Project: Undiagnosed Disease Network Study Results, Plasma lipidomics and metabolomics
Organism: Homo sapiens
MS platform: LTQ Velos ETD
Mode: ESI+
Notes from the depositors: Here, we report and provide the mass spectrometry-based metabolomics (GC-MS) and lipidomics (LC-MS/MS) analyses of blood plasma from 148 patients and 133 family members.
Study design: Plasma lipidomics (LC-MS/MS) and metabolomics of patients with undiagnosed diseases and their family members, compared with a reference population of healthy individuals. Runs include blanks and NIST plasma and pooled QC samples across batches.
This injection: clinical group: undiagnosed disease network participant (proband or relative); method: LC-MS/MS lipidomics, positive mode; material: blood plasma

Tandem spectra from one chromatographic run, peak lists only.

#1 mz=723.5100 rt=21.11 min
599.470 | 100
664.479 | 31
598.476 | 13
184.023 | 12
663.398 | 11
625.560 | 11
706.546 | 11
577.462 | 10
705.624 | 8
704.992 | 7
501.047 | 7
576.502 | 5
608.307 | 4
597.507 | 4
186.004 | 3
645.753 | 3
185.136 | 2
309.116 | 2
713.946 | 2
456.384 | 2
533.257 | 2
582.413 | 2
363.003 | 2
478.412 | 2
265.280 | 2
637.493 | 2
540.413 | 2
285.083 | 1

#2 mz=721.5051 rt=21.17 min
184.073 | 100
185.077 | 28
186.077 | 16
125.000 | 2
495.228 | 2
445.398 | 1
496.233 | 1
127.116 | 1
248.200 | 1

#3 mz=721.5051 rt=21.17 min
184.023 | 100
185.059 | 36
186.082 | 16
597.648 | 10
479.220 | 7
596.586 | 5
704.841 | 3
661.649 | 3
480.189 | 3
575.489 | 2
187.088 | 2
482.333 | 2
654.937 | 1
663.456 | 1
339.335 | 1
239.122 | 1
685.456 | 1
645.675 | 1

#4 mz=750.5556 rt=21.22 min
184.073 | 100
185.077 | 25
146.982 | 15
603.533 | 12
186.077 | 10
626.516 | 8
604.540 | 6
148.034 | 3
125.000 | 2
387.289 | 2
375.227 | 2
404.383 | 2
600.657 | 2
710.855 | 2
534.366 | 2
450.316 | 1
282.059 | 1
400.216 | 1

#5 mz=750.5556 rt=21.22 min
626.479 | 100
184.006 | 50
707.412 | 31
390.264 | 28
603.467 | 21
663.370 | 18
625.491 | 17
609.543 | 11
392.267 | 10
721.433 | 10
732.549 | 9
608.539 | 9
364.300 | 9
691.487 | 8
184.960 | 6
604.571 | 6
185.989 | 6
690.517 | 6
610.650 | 6
729.214 | 5
627.314 | 5
718.800 | 4
361.266 | 4
387.296 | 3
652.596 | 3
607.591 | 3
731.599 | 3
496.424 | 3

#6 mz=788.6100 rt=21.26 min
183.969 | 100
184.985 | 23
185.972 | 6
504.169 | 4
525.332 | 2
439.228 | 1
745.477 | 1

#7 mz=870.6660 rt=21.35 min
184.073 | 100
180.829 | 9
164.894 | 8
197.083 | 7
351.861 | 7
120.846 | 7
452.228 | 6
260.809 | 6
511.165 | 6
292.025 | 6
253.171 | 6
399.310 | 6
463.960 | 6
131.006 | 6
229.813 | 5
424.434 | 5

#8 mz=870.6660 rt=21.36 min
812.510 | 100
811.515 | 18
687.459 | 3
852.799 | 2
851.583 | 2
834.520 | 2
528.270 | 1
810.503 | 1
824.474 | 1
665.391 | 1

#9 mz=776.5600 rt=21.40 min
392.239 | 100
385.208 | 36
758.470 | 13
652.461 | 10
184.012 | 10
651.503 | 6
635.466 | 3
294.221 | 3
184.998 | 2
508.208 | 1

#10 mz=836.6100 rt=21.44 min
777.457 | 100
776.492 | 43
183.970 | 37
653.472 | 16
652.491 | 9
775.634 | 5
740.991 | 2
651.456 | 2
818.675 | 1

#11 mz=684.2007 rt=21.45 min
341.017 | 100
355.070 | 65
359.028 | 64
221.084 | 45
429.088 | 40
149.045 | 27
225.043 | 25
281.051 | 18
400.984 | 17
285.010 | 15
239.095 | 12
299.062 | 12
207.032 | 10
266.999 | 9
147.066 | 9
475.003 | 8
223.064 | 7
418.995 | 4
295.103 | 4
415.036 | 3
167.055 | 3
489.056 | 3
324.986 | 3
209.011 | 2
342.997 | 1
326.964 | 1
344.977 | 1

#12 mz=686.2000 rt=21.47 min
341.017 | 100
343.015 | 97
221.084 | 69
357.067 | 64
361.026 | 63
359.028 | 62
355.070 | 62
342.018 | 57
431.086 | 51
149.045 | 50
225.043 | 39
360.029 | 35
356.070 | 34
429.088 | 26
281.051 | 22
223.080 | 22
402.982 | 21
430.089 | 21
147.066 | 18
285.009 | 17
222.085 | 17
207.032 | 17
239.095 | 17
299.061 | 15
283.048 | 13
227.039 | 12
400.984 | 12
401.985 | 10

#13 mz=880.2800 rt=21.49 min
237.079 | 100
238.079 | 24
239.075 | 23
311.097 | 5
163.060 | 5
223.064 | 4
207.069 | 3
312.099 | 2
313.095 | 2
225.045 | 2
281.051 | 1

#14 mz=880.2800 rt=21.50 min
831.159 | 100
237.051 | 13
830.180 | 10
239.072 | 4
609.150 | 4
238.078 | 4
311.190 | 2
829.111 | 1
608.139 | 1
607.144 | 1

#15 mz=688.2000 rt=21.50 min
430.990 | 100
432.991 | 90
431.992 | 64
430.020 | 27
356.981 | 24
342.929 | 17
429.019 | 14
357.997 | 11
358.992 | 11
356.003 | 10
343.928 | 8
355.038 | 7
341.949 | 7
344.957 | 7
340.943 | 6
449.091 | 4
360.973 | 3
447.137 | 3
223.010 | 2
282.969 | 2
220.928 | 2
448.062 | 2
268.995 | 2
655.051 | 2
284.969 | 2
222.003 | 2
208.925 | 2
671.140 | 2

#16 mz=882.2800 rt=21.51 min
237.079 | 100
239.076 | 57
238.080 | 41
240.077 | 11
163.060 | 5
313.095 | 5
311.098 | 4
312.099 | 3
241.071 | 3
207.068 | 3
225.060 | 3
223.064 | 3
224.064 | 2
357.068 | 2
417.049 | 1
208.068 | 1
181.070 | 1
299.057 | 1

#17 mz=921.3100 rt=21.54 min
835.504 | 100
836.553 | 45
903.167 | 15
862.478 | 14
861.458 | 10
550.338 | 10
903.865 | 7
822.413 | 6
860.623 | 6
491.791 | 5
834.325 | 5
596.392 | 5
788.705 | 5
848.636 | 5
490.474 | 4
818.534 | 4
888.139 | 4
635.470 | 3
562.646 | 3
759.829 | 3
609.295 | 3
653.312 | 3
904.629 | 3
664.000 | 3
802.716 | 3
859.120 | 2
708.582 | 2
771.251 | 2

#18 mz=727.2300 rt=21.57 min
709.373 | 100
390.263 | 63
634.521 | 47
392.800 | 44
710.535 | 39
585.660 | 37
666.699 | 35
473.275 | 29
667.517 | 28
517.587 | 26
337.103 | 25
181.116 | 24
597.225 | 21
523.096 | 20
708.480 | 20
244.167 | 20
629.851 | 19
445.126 | 17
361.173 | 15
668.221 | 14
409.430 | 13
423.388 | 12
564.083 | 12
699.973 | 12
508.189 | 11
595.257 | 10
684.462 | 9
326.238 | 9

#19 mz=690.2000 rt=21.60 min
345.013 | 100
343.016 | 94
363.024 | 75
344.015 | 72
223.081 | 66
361.028 | 65
359.064 | 62
433.084 | 58
362.027 | 48
346.012 | 44
357.067 | 44
358.067 | 42
151.041 | 37
149.045 | 34
227.039 | 32
221.084 | 31
435.081 | 27
222.084 | 27
432.091 | 25
342.019 | 24
431.090 | 23
434.087 | 21
360.059 | 21
283.048 | 20
364.023 | 20
241.092 | 19
224.080 | 18
284.048 | 17

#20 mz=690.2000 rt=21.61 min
433.035 | 100
432.030 | 47
435.008 | 46
430.972 | 45
433.995 | 40
359.008 | 16
357.028 | 16
358.039 | 13
342.921 | 10
344.927 | 10
429.926 | 9
344.043 | 6
360.011 | 6
360.995 | 5
347.062 | 4
346.036 | 4
356.138 | 3
225.139 | 3
223.077 | 2
449.195 | 2
269.049 | 2
451.124 | 2
361.906 | 2
355.061 | 2
657.135 | 2
632.412 | 2
363.179 | 2
221.057 | 2

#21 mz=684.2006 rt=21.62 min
341.017 | 100
359.028 | 66
355.070 | 64
221.084 | 47
429.088 | 42
149.045 | 27
225.043 | 25
281.051 | 18
400.984 | 17
285.010 | 16
299.062 | 13
239.095 | 12
147.066 | 11
266.999 | 10
207.032 | 10
475.003 | 8
223.064 | 6
418.995 | 4
295.103 | 4
324.985 | 3
415.037 | 3
167.055 | 3
489.056 | 2
209.012 | 2
326.964 | 1
342.996 | 1
344.975 | 1

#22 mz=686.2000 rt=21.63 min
343.015 | 100
341.017 | 94
361.026 | 67
357.068 | 62
221.084 | 61
355.070 | 57
359.028 | 57
431.087 | 51
342.018 | 48
149.045 | 46
225.043 | 36
360.029 | 33
356.070 | 27
429.089 | 22
281.051 | 22
402.982 | 21
223.079 | 21
147.066 | 18
222.085 | 17
239.095 | 16
430.091 | 15
285.010 | 14
400.983 | 11
299.063 | 11
477.002 | 11
207.032 | 11
266.998 | 11
226.043 | 9

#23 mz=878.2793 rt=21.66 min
829.202 | 100
828.588 | 23
237.080 | 22
607.083 | 7
311.086 | 4
533.109 | 2
827.450 | 2
355.126 | 2
459.084 | 2
385.140 | 1
429.126 | 1
207.027 | 1
371.159 | 1

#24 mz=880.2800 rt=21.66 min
237.079 | 100
238.080 | 25
239.076 | 22
311.098 | 6
163.060 | 5
223.063 | 4
207.069 | 3
313.093 | 2
312.098 | 2
221.084 | 1
149.045 | 1
225.044 | 1
357.068 | 1
181.069 | 1
215.984 | 1
863.841 | 1

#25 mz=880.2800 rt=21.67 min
831.226 | 100
830.561 | 24
237.080 | 16
609.274 | 6
238.077 | 5
239.083 | 5
829.365 | 3
311.092 | 3
608.324 | 2
535.191 | 2
607.262 | 2
817.316 | 1
373.097 | 1

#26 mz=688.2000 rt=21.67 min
431.008 | 100
432.970 | 93
432.024 | 53
357.045 | 26
429.021 | 23
430.050 | 20
359.063 | 15
344.012 | 13
342.988 | 13
358.077 | 8
356.099 | 8
345.003 | 7
354.994 | 5
340.919 | 5
280.987 | 4
342.005 | 4
360.912 | 4
655.058 | 4
671.300 | 4
221.089 | 4
447.062 | 3
208.986 | 3
297.112 | 2
268.930 | 2
628.707 | 2
222.034 | 2
448.267 | 2
490.999 | 2

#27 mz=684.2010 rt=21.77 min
341.017 | 100
359.028 | 65
355.070 | 60
221.084 | 44
429.088 | 30
149.045 | 30
225.043 | 26
285.009 | 19
281.051 | 19
400.984 | 16
299.061 | 13
239.095 | 12
266.999 | 11
207.032 | 10
147.066 | 10
223.063 | 7
475.002 | 6
418.995 | 5
167.055 | 4
415.037 | 3
266.283 | 3
295.102 | 2
324.989 | 2
209.012 | 2
489.055 | 1
326.962 | 1
342.999 | 1

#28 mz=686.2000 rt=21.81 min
343.015 | 100
341.017 | 90
221.084 | 72
361.025 | 69
359.028 | 61
149.045 | 57
357.067 | 56
355.070 | 55
342.018 | 54
225.043 | 44
360.029 | 39
431.085 | 37
356.070 | 30
281.050 | 22
402.984 | 20
285.009 | 20
147.066 | 20
223.078 | 19
239.095 | 19
222.085 | 18
207.032 | 17
429.089 | 15
430.090 | 14
267.000 | 13
226.044 | 13
283.048 | 12
227.038 | 12
477.001 | 11

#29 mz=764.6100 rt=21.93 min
183.971 | 100
184.985 | 28
185.997 | 11
734.516 | 2
746.451 | 2
742.794 | 1

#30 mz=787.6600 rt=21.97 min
184.013 | 100
769.466 | 18
184.972 | 15
186.087 | 4

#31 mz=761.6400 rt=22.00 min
183.994 | 100
184.984 | 30
743.585 | 19
186.082 | 13
742.768 | 2

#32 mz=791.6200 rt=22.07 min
184.073 | 100
185.077 | 29
186.078 | 20
125.000 | 4
187.081 | 2
98.984 | 1

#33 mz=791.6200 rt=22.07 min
184.016 | 100
185.001 | 35
186.029 | 17
762.139 | 15
732.554 | 3
602.759 | 2
525.313 | 2
576.554 | 2
187.058 | 1
526.362 | 1
504.296 | 1

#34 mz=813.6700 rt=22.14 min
184.021 | 100
185.018 | 21
795.627 | 15
794.587 | 14
753.573 | 10
186.025 | 4
754.517 | 3
752.804 | 2
629.586 | 1

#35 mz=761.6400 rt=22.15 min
184.031 | 100
184.982 | 29
743.609 | 18
186.106 | 11
742.651 | 3

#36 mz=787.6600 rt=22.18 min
184.026 | 100
769.693 | 21
185.027 | 18
186.031 | 6

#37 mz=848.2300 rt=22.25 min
184.073 | 100
237.079 | 48
355.070 | 18
788.565 | 6
281.051 | 6
163.060 | 4
221.084 | 4
415.037 | 4
311.097 | 4
299.063 | 4
341.017 | 3
429.088 | 2
149.045 | 2
124.999 | 2
359.028 | 2
146.982 | 2
664.577 | 2
642.592 | 1
400.987 | 1
789.572 | 1
489.054 | 1
239.095 | 1

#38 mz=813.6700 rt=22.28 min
183.979 | 100
184.984 | 22
795.574 | 20
186.043 | 7
794.562 | 6
796.602 | 2
753.369 | 2
784.225 | 1

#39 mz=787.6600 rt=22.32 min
183.994 | 100
769.586 | 19
185.005 | 19
186.004 | 6
768.730 | 4

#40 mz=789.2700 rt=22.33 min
184.050 | 100
237.039 | 26
185.050 | 13
238.053 | 12
186.029 | 6
770.656 | 5
311.040 | 5
312.168 | 3
372.080 | 3
771.595 | 2
459.134 | 2
608.225 | 2
371.051 | 2
385.090 | 2
207.018 | 2
460.193 | 2
355.142 | 2
356.106 | 2
386.169 | 1
445.099 | 1
446.002 | 1
534.222 | 1
208.042 | 1
223.008 | 1

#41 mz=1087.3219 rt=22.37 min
1039.007 | 100
355.052 | 73
429.070 | 67
1053.235 | 54
503.053 | 47
430.028 | 33
280.948 | 32
356.055 | 30
505.036 | 24
430.970 | 23
357.046 | 21
1037.688 | 19
340.997 | 17
504.128 | 16
370.809 | 15
843.554 | 15
579.045 | 13
299.025 | 11
445.796 | 11
283.119 | 11
584.505 | 10
1023.380 | 10
1052.110 | 9
521.109 | 9
1038.392 | 9
699.406 | 9
282.061 | 8
1003.202 | 8

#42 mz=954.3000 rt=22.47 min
237.079 | 100
238.080 | 25
239.076 | 18
311.098 | 5
223.064 | 5
163.060 | 4
207.068 | 3
312.099 | 2
313.095 | 2
225.045 | 2
281.051 | 1
149.045 | 1
224.064 | 1
207.032 | 1
221.084 | 1

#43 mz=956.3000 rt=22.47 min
237.079 | 100
239.076 | 53
238.080 | 43
240.077 | 8
223.064 | 5
311.097 | 5
163.060 | 5
313.095 | 3
241.072 | 3
312.099 | 3
207.069 | 3
224.064 | 2
225.058 | 2
149.045 | 2
207.032 | 2
281.051 | 1
208.068 | 1
165.056 | 1
283.050 | 1
221.085 | 1

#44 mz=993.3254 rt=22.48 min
933.675 | 100
975.814 | 66
934.587 | 34
850.724 | 30
908.621 | 27
976.801 | 26
702.904 | 25
959.882 | 25
375.116 | 22
877.663 | 21
955.721 | 20
807.528 | 20
851.745 | 18
935.629 | 18
907.727 | 18
974.990 | 17
865.745 | 17
610.795 | 16
956.897 | 15
562.038 | 15
745.803 | 14
806.803 | 13
913.211 | 13
547.393 | 12
898.522 | 12
814.332 | 12
755.480 | 11
455.468 | 11

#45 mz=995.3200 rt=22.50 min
951.622 | 100
714.508 | 35
809.756 | 33
784.490 | 32
935.485 | 28
978.128 | 26
921.434 | 26
976.487 | 18
741.369 | 16
932.681 | 16
963.626 | 14
739.288 | 13
627.447 | 13
842.734 | 9

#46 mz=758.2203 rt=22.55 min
281.051 | 100
341.018 | 73
299.062 | 63
415.037 | 58
149.045 | 57
221.084 | 47
359.029 | 47
355.070 | 45
225.043 | 27
147.066 | 18
429.089 | 18
344.976 | 14
239.095 | 13
326.966 | 12
207.032 | 11
285.010 | 11
475.003 | 7
167.055 | 7
266.999 | 7
400.985 | 6
184.073 | 5
503.108 | 4
223.064 | 3
295.103 | 3
460.950 | 3
324.986 | 2
209.012 | 2
418.996 | 1

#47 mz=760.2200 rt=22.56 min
281.051 | 100
149.045 | 87
299.062 | 63
221.084 | 62
341.018 | 60
417.035 | 52
343.015 | 50
283.048 | 49
282.051 | 41
359.028 | 39
415.036 | 37
355.070 | 34
342.018 | 33
361.026 | 33
357.068 | 32
225.043 | 31
147.066 | 30
301.059 | 27
416.037 | 26
300.062 | 24
356.070 | 22
239.095 | 19
360.029 | 19
222.085 | 15
431.087 | 15
223.080 | 15
285.009 | 14
184.073 | 14

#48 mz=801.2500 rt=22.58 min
184.030 | 100
782.624 | 20
184.983 | 17
783.699 | 4
186.080 | 2

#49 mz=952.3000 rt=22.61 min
903.101 | 100
237.013 | 19
902.409 | 18
681.027 | 8
607.100 | 4
311.004 | 3
385.018 | 2
371.081 | 2
459.067 | 1
206.920 | 1
355.033 | 1
533.067 | 1
889.008 | 1
901.025 | 1

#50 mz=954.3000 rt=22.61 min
905.171 | 100
904.242 | 14
237.040 | 13
683.128 | 5
238.070 | 4
239.119 | 3
609.185 | 2
682.190 | 2
311.122 | 1

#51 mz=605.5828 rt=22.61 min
588.529 | 100
570.548 | 85
299.237 | 78
346.352 | 69
587.572 | 9
569.714 | 7
300.264 | 4
345.372 | 3
568.523 | 1
